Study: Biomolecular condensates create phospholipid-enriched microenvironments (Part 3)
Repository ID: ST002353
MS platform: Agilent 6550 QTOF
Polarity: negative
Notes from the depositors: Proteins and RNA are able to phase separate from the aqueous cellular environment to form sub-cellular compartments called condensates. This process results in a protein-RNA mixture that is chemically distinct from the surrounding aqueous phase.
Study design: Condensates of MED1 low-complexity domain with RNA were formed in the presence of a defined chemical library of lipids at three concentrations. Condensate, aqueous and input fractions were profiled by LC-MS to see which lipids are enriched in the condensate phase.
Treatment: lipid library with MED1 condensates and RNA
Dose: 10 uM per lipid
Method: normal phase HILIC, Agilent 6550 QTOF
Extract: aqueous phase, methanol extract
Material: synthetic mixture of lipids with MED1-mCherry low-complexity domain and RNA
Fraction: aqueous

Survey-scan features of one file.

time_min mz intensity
1.50 449.240 4.1e4
1.52 309.171 3.7e5
1.52 269.140 1.4e5
1.52 388.298 1.0e5
1.52 353.200 1.0e5
1.52 129.024 8.8e4
1.52 404.293 8.1e4
1.52 421.155 5.6e4
1.52 309.104 5.4e4
1.52 137.025 4.6e4
1.55 388.190 2.3e5
1.55 352.213 2.1e5
1.55 415.208 1.3e5
1.55 390.188 8.1e4
1.55 324.060 4.6e4
1.57 617.274 2.2e5
1.57 420.287 5.5e4
1.57 406.302 4.5e4
1.59 153.005 5.8e5
1.59 188.982 5.1e5
1.59 621.120 5.3e4
1.60 183.066 1.2e5
1.60 391.009 5.6e4
1.60 605.152 4.6e4
1.62 34.968 2.6e5
1.62 36.965 1.3e5
1.62 442.022 6.1e4
1.62 234.991 4.0e4
1.62 207.139 3.9e4
1.64 186.966 3.9e5
1.64 188.964 1.8e5
1.64 241.108 1.5e5
1.65 218.992 1.0e5
1.65 365.984 6.9e4
1.65 471.034 5.4e4
1.65 288.008 5.3e4
1.65 211.028 4.9e4
1.65 220.989 4.5e4
1.67 423.040 3.0e6
1.67 548.017 1.3e6
